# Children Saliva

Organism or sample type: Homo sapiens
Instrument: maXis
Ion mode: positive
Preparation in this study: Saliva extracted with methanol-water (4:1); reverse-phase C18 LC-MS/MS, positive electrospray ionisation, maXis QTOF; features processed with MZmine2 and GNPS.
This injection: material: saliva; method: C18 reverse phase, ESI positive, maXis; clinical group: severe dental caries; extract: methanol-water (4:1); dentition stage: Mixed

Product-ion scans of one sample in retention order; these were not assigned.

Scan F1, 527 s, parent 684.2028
# strong [above 15% of base peak]
534.971; 684.196; 596.989; 391.302; 535.985; 355.069; 518.937; 429.089; 643.594; 341.018; 536.953; 239.101; 597.983; 356.072; 221.082; 135.062; 267.001; 520.942; 281.052; 681.147; 149.031; 598.984; 400.986; 644.592; 402.992; 359.022; 153.072; 511.268

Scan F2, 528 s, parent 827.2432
# strong [above 15% of base peak]
824.641; 806.565; 824.556; 238.999; 329.965; 299.061; 357.071; 827.238; 257.006; 139.111; 147.071; 805.585; 115.071; 457.218; 766.186; 824.840; 324.112; 238.970; 739.467; 233.223; 822.853; 823.601; 225.038; 184.073; 359.062; 703.389; 285.056; 301.065

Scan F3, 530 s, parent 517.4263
# strong [above 15% of base peak]
125.132; 105.000; 299.060; 499.416; 475.300; 289.178; 515.421; 281.044; 120.992; 500.415; 178.999; 404.241; 262.213; 361.200; 123.115; 363.161; 401.336; 140.144; 163.150; 292.198; 121.094; 415.056; 419.231; 401.424; 146.098; 282.052; 248.027; 409.336

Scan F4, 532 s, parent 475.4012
# strong [above 15% of base peak]
475.396; 217.167; 205.205; 155.087; 434.332; 253.046; 251.045; 433.294; 155.021; 375.249; 473.432; 141.136; 263.174; 404.402; 153.168; 391.383; 137.009; 456.477; 457.388; 305.278; 305.092; 273.267; 325.332; 120.087
# weak [below 15%]
411.358; 420.222; 165.090; 246.133

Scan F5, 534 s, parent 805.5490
# strong [above 15% of base peak]
805.554; 284.956; 369.046; 298.971; 285.951; 286.955; 387.057; 304.974; 747.570; 401.073; 299.058; 300.946; 342.027; 623.361; 485.178; 355.067; 298.928; 431.089; 385.046
# weak [below 15%]
359.032; 803.628; 475.019; 302.964; 565.090; 737.461; 238.966; 647.434; 125.094

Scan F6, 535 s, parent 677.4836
# strong [above 15% of base peak]
661.433; 677.491; 549.337; 339.090; 675.514; 101.099; 115.111; 623.400; 242.004; 325.097; 238.225; 122.109
# weak [below 15%]
567.323; 606.372; 298.931; 272.987; 343.095; 439.202; 496.264; 605.367; 102.095; 437.197; 511.271; 260.971; 662.416; 568.309; 594.396; 116.128

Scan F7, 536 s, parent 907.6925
# strong [above 15% of base peak]
601.486; 433.297; 434.295; 602.487; 745.575; 307.207; 194.996; 747.573; 179.001
# weak [below 15%]
889.674; 289.201; 746.570; 635.386; 475.403; 164.984; 435.302; 210.989; 805.560; 491.286; 309.087; 803.574; 281.107; 476.415; 905.650; 178.975; 300.085; 239.010; 267.091

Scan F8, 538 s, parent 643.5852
# strong [above 15% of base peak]
643.586; 601.486; 391.309
# weak [below 15%]
121.014; 171.012; 602.484; 392.303; 137.009; 603.486; 373.297; 155.019; 283.147; 164.984; 179.002; 263.094; 267.087; 180.988; 604.485; 625.584; 627.575; 110.084; 122.018; 182.991; 450.298; 640.425; 229.004; 179.060; 433.354

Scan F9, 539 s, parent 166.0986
# strong [above 15% of base peak]
166.096; 125.073; 124.098; 148.084; 149.092

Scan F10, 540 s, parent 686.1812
# strong [above 15% of base peak]
355.069; 371.102; 686.183; 281.051; 223.064; 299.062; 297.082; 356.069; 207.031; 372.098; 225.043; 359.025; 373.088; 266.998; 357.067; 341.018; 429.091
# weak [below 15%]
285.008; 430.090; 208.033; 283.042; 282.050; 300.066; 267.996; 342.019; 298.075; 447.099; 644.588

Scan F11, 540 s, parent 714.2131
# strong [above 15% of base peak]
714.209; 173.159
# weak [below 15%]
231.196; 115.110; 710.749; 711.653; 712.597; 301.219; 281.047; 712.499; 712.557; 153.135; 674.438; 371.097; 291.209; 243.181; 175.110; 299.752; 193.015; 597.367; 711.759; 99.078; 445.114; 396.278; 217.181; 181.116; 446.456; 175.127

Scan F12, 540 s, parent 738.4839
# strong [above 15% of base peak]
679.447; 680.447; 493.245; 567.325; 437.187; 511.263; 439.204; 623.397; 624.385; 550.326; 433.297
# weak [below 15%]
661.452; 495.257; 383.133; 735.475; 512.271; 173.154; 381.141; 282.049; 736.758; 206.152; 606.382; 327.094; 440.204; 307.220; 681.460; 164.989; 194.996

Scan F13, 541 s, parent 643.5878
# strong [above 15% of base peak]
643.585; 601.484
# weak [below 15%]
391.304; 603.494; 392.302; 121.014; 602.490; 137.009; 194.998; 178.998; 393.296; 641.488; 625.571; 171.012; 122.011; 531.403; 640.574; 414.319; 153.002; 394.307; 110.071; 281.102; 375.295; 374.297; 407.300; 196.977; 366.356; 602.713

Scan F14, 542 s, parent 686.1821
# strong [above 15% of base peak]
355.070; 371.101; 686.178; 299.061; 223.062; 281.049; 372.103; 357.067; 356.074; 225.042; 266.998; 297.079; 285.007; 224.060
# weak [below 15%]
265.018; 430.089; 300.058; 209.024; 429.086; 267.995; 207.031; 341.023; 282.054; 447.104; 223.125; 269.000; 298.080; 359.041

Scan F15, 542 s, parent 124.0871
# strong [above 15% of base peak]
124.087
# weak [below 15%]
105.953

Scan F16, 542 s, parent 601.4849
# strong [above 15% of base peak]
601.486; 179.001
# weak [below 15%]
229.001; 194.996; 210.988; 197.008; 164.984; 213.007; 180.982; 267.090; 263.092; 283.084; 165.984; 281.103; 249.080; 214.985; 195.995; 196.972; 220.030; 230.001; 181.003; 297.103; 179.997; 282.101; 214.005; 359.177; 531.402; 435.282

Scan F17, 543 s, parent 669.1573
# strong [above 15% of base peak]
643.589; 355.069; 644.590; 371.098; 429.090; 391.302; 299.065; 266.999; 372.102; 356.074; 645.591; 121.012; 285.006; 223.064; 373.097; 281.053; 207.036; 297.077; 359.032
# weak [below 15%]
392.302; 137.008; 153.003; 171.010; 430.093; 357.063; 341.013; 225.051; 300.062

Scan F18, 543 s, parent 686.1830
# strong [above 15% of base peak]
355.071; 371.101; 299.059; 223.066; 281.052; 356.070; 686.181; 267.000; 297.089; 357.070; 373.079; 373.112; 644.584; 372.106; 447.103; 355.011; 282.064; 285.007; 643.587; 429.096
# weak [below 15%]
684.442; 287.002; 359.031; 226.041; 298.093; 207.035; 229.001; 237.104

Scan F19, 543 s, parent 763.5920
# strong [above 15% of base peak]
601.487; 433.297; 602.485; 603.487; 434.302; 745.584; 746.587; 178.998
# weak [below 15%]
239.004; 224.988; 678.483; 323.100; 747.579; 679.481; 760.551; 180.984; 759.546; 240.997; 164.986; 509.292; 281.109; 197.009; 240.004; 677.484; 297.097; 680.489; 228.999; 254.961

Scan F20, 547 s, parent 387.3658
# strong [above 15% of base peak]
387.366
# weak [below 15%]
109.099; 223.091; 385.292; 249.185; 321.049; 328.082; 151.144; 174.105; 223.066; 369.379; 299.063; 261.229; 219.190; 167.052; 385.361; 273.225; 371.362; 287.863; 381.897; 290.119; 369.322

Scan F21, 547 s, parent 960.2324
# strong [above 15% of base peak]
960.221; 958.216; 125.084; 957.185; 238.999; 956.671; 679.480; 596.989; 523.967; 958.259; 284.096; 958.637; 958.692; 449.969; 240.001; 956.773; 358.949; 525.948; 427.204; 598.982; 957.688; 79.026; 678.469; 224.957; 282.100; 941.764; 265.249; 315.204

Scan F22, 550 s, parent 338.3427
# strong [above 15% of base peak]
338.345
# weak [below 15%]
83.076; 114.092; 239.148; 149.131; 153.127; 139.109; 128.104; 150.133; 139.146; 179.065; 322.326; 219.209; 321.330; 171.138

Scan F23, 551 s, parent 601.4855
# strong [above 15% of base peak]
601.486; 179.002; 194.996
# weak [below 15%]
213.006; 164.986; 229.003; 196.977; 214.987; 583.426; 584.431; 197.014; 180.001; 281.102; 527.367; 198.992; 210.997; 283.084; 211.989; 249.088; 180.980; 599.430; 471.294; 472.305; 195.998; 180.997; 192.982; 532.410; 289.097

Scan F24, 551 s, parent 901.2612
# strong [above 15% of base peak]
898.757; 899.760; 319.222; 899.722; 899.636; 635.386; 614.484; 108.084; 506.117; 191.140; 886.819; 147.124; 876.322; 880.602; 315.164; 884.625; 897.853; 181.160; 897.753; 254.973; 298.972; 585.018; 879.604; 762.824; 451.363; 499.181; 615.061; 393.128

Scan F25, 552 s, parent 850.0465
# strong [above 15% of base peak]
808.002; 850.042; 809.002
# weak [below 15%]
355.069; 356.071; 675.991; 591.500; 248.918; 431.089; 429.087; 266.998; 360.022; 371.097; 445.126; 117.091; 372.103; 319.933; 809.998; 592.498; 267.041; 583.973; 281.041; 299.059; 678.963; 272.986; 253.017; 359.951; 790.960

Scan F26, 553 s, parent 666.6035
# strong [above 15% of base peak]
643.584; 644.595; 121.013; 391.302; 137.010; 645.577
# weak [below 15%]
392.306; 663.438; 666.612; 207.087; 139.073; 153.005; 155.020; 624.527; 151.108; 635.388; 429.100; 430.087; 398.296; 225.220; 528.418; 175.147; 328.095; 264.271; 663.672; 415.332; 381.297; 664.623

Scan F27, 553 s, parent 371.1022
# strong [above 15% of base peak]
355.064; 287.014; 369.316; 268.998; 221.228; 150.831; 262.161; 354.314; 300.065
# weak [below 15%]
115.140; 114.073

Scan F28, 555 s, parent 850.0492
# strong [above 15% of base peak]
808.003; 850.048
# weak [below 15%]
675.982; 371.099; 809.001; 319.943; 543.952; 551.523; 695.978; 677.495; 563.958; 342.998; 299.067; 848.263; 286.014; 187.149; 239.003; 290.925; 676.977; 300.949; 447.121; 373.100; 445.117; 205.144; 285.006; 418.892; 847.608; 227.954

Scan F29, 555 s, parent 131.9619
# strong [above 15% of base peak]
121.966
# weak [below 15%]
103.958; 122.978

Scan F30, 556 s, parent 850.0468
# strong [above 15% of base peak]
808.000; 850.048
# weak [below 15%]
809.001; 675.975; 299.062; 355.069; 371.102; 373.107; 372.113; 248.920; 563.990; 319.934; 784.892; 233.227; 809.093; 543.955; 808.113; 371.138; 227.924; 807.748; 263.211; 847.619; 591.515; 429.078; 592.484; 397.307; 524.044; 815.211

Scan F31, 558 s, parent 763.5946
# strong [above 15% of base peak]
601.486; 433.299; 602.487; 179.000; 745.582; 434.303; 239.004; 164.983; 603.491; 241.008; 254.998; 746.598; 678.509; 257.000; 510.302
# weak [below 15%]
409.172; 761.572; 270.995; 494.260; 339.109; 341.093; 677.450; 194.992; 680.490; 760.551; 425.181; 257.993; 493.289

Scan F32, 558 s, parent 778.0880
# strong [above 15% of base peak]
693.997; 778.088; 719.487; 695.997; 281.105; 323.098; 241.001; 775.720; 173.156; 239.052; 371.122; 493.251; 265.257; 245.935; 775.781; 391.938; 608.375
# weak [below 15%]
695.398; 541.981; 592.374; 425.188; 510.294; 254.995; 736.034; 239.970; 743.523; 675.483; 207.032

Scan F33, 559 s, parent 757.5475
# strong [above 15% of base peak]
757.545; 239.005; 509.300; 677.486; 510.297; 255.001; 339.089; 425.201
# weak [below 15%]
252.979; 238.971; 407.191; 323.098; 240.002; 491.282; 371.102; 236.991; 323.055; 268.979; 355.069; 511.295; 270.997; 254.965; 341.106; 256.976; 257.011; 678.486; 285.009; 426.200

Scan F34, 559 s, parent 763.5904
# strong [above 15% of base peak]
601.484; 433.295; 602.486; 761.204; 355.067; 510.302; 281.052; 299.057; 341.020; 297.084; 240.986; 373.101; 300.066; 603.495; 240.001
# weak [below 15%]
254.996; 372.098; 434.304; 301.056; 178.999; 760.550; 760.196; 266.996; 197.016; 325.073; 164.985; 239.000; 761.534

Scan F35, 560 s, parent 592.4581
# strong [above 15% of base peak]
310.305; 592.456; 327.348; 120.997; 236.992; 311.318; 309.337; 267.016; 509.293; 299.060; 254.998; 317.245; 295.173; 406.278; 312.306; 573.249; 135.115; 242.016
# weak [below 15%]
267.083; 209.233; 517.484; 510.293; 405.270; 590.621; 589.415; 239.008; 299.303; 511.296

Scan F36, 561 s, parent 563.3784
# strong [above 15% of base peak]
120.996; 111.114; 102.986; 167.206; 193.210; 542.455; 85.099; 563.382; 167.175; 291.193; 249.232; 358.182; 489.503; 289.189; 560.582; 460.941; 327.336
# weak [below 15%]
361.233; 561.145; 545.474; 277.078; 543.499; 560.102; 142.907

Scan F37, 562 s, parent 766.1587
# strong [above 15% of base peak]
766.155; 602.489; 601.482; 433.297; 603.490; 179.002; 763.185
# weak [below 15%]
223.065; 435.288; 373.096; 434.297; 213.009; 357.076; 374.100; 356.062; 745.581; 194.997; 764.198; 236.028; 164.985; 167.987; 324.106; 762.202; 254.993; 239.013; 228.994; 362.038; 299.070

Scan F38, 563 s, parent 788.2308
# strong [above 15% of base peak]
788.228; 533.383
# weak [below 15%]
534.396; 786.038; 371.111; 785.648; 509.291; 503.116; 449.287; 372.107; 223.071; 179.001; 430.092; 785.536; 197.007; 281.128; 786.542; 283.104; 214.973; 237.075; 431.119; 82.989; 195.996; 341.017; 741.196; 413.285; 785.184; 786.114

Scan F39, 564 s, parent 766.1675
# strong [above 15% of base peak]
601.483; 602.485; 603.493; 373.098; 433.290; 431.090; 286.003; 238.969; 357.061; 374.096; 604.483; 764.208; 197.012; 372.102; 434.294; 239.010; 745.568; 213.003; 435.301; 436.274; 371.101; 746.587; 180.976; 223.058; 282.060; 297.106; 115.110; 423.178

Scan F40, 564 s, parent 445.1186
# strong [above 15% of base peak]
429.090; 359.031; 445.124; 149.046; 225.042; 431.153; 239.092; 342.011; 382.055; 97.062; 360.033; 431.080; 343.016; 430.242; 443.422; 363.037; 443.335; 209.024; 167.045; 400.048; 430.094; 224.061
# weak [below 15%]
428.431; 361.006; 359.970; 281.052; 341.030; 431.215

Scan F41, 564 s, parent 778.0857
# strong [above 15% of base peak]
693.990; 778.088; 736.032; 239.004
# weak [below 15%]
706.510; 695.007; 246.104; 760.564; 509.310; 257.998; 561.981; 323.062; 252.987; 440.007; 679.477; 254.956; 725.543; 681.505; 240.941; 337.933; 239.970; 543.293; 562.983; 675.439; 692.915; 493.278; 325.257; 693.936

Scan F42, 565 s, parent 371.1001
# strong [above 15% of base peak]
355.070; 356.074; 285.010; 371.100; 357.064; 285.052; 369.304
# weak [below 15%]
369.424; 189.033; 266.993; 299.060; 281.055; 325.324; 355.010; 358.429; 324.319; 356.301; 287.003; 340.053; 356.334

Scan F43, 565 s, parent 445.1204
# strong [above 15% of base peak]
359.027; 443.334; 430.080; 183.209; 147.064; 429.085; 445.118; 342.050; 207.028; 229.002; 341.023; 343.028; 286.246; 430.109; 342.994
# weak [below 15%]
248.056; 428.422; 400.305; 223.070; 342.016; 288.095; 426.386; 325.991; 399.405; 435.921

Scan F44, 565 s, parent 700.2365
# strong [above 15% of base peak]
371.097; 355.066; 372.102; 445.120; 281.049; 373.102; 110.061; 429.085; 223.064; 179.149; 207.031; 341.020; 285.011; 254.990; 445.083; 225.031; 286.010; 220.024; 326.980; 645.386; 425.172; 269.986; 203.177; 213.001; 507.276; 283.035; 341.107; 507.306

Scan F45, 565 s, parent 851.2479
# strong [above 15% of base peak]
807.998; 809.001; 675.984
# weak [below 15%]
851.251; 543.954; 551.504; 207.027; 299.941; 583.965; 223.068; 367.990; 281.059; 744.506; 309.269; 810.014; 226.912; 319.923; 677.968; 401.986; 267.016; 769.350; 676.980; 593.527; 240.104; 317.932; 481.022; 355.120; 594.935

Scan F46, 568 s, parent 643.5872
# strong [above 15% of base peak]
391.306; 641.543; 121.016; 153.006; 601.490; 225.044; 641.351; 603.477; 177.088; 623.466; 625.652; 392.302; 316.971; 591.391; 390.296; 309.270; 605.428
# weak [below 15%]
602.536; 598.956; 601.968

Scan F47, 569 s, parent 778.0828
# strong [above 15% of base peak]
694.000; 778.089; 736.060; 239.007; 561.958; 372.114; 330.958; 429.945; 173.156; 241.980; 740.790; 426.193; 520.506; 251.019; 467.377; 317.935; 409.958; 255.055; 758.027; 738.028; 551.444
# weak [below 15%]
310.052; 264.276; 726.545; 761.409; 235.073; 561.998; 759.007

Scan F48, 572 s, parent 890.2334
# strong [above 15% of base peak]
429.089; 355.070; 431.084; 430.087; 281.054; 239.095; 299.055; 221.086; 341.020; 356.072
# weak [below 15%]
326.969; 295.097; 208.038; 504.115; 503.111; 400.985; 324.984; 267.002; 149.043; 282.052; 370.130; 147.075; 225.041; 221.190; 357.071; 342.034; 283.028; 285.880

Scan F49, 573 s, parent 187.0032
# strong [above 15% of base peak]
187.004; 145.954; 99.963; 169.156

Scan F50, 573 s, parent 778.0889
# strong [above 15% of base peak]
693.997; 264.274; 509.315; 693.914; 736.044; 197.012; 297.097; 297.944; 778.084; 252.981; 774.706; 269.987; 255.006; 493.295; 654.443; 774.298; 411.200; 696.008; 240.003; 521.949; 319.094; 737.053
# weak [below 15%]
281.704; 225.925; 601.506; 678.489; 695.432; 495.266

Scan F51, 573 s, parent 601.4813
# strong [above 15% of base peak]
601.490; 210.988; 179.001; 164.984
# weak [below 15%]
229.002; 449.305; 166.982; 352.206; 267.092; 281.169; 599.526; 213.003; 279.090; 281.113; 249.084; 268.091; 230.979; 162.966; 265.072
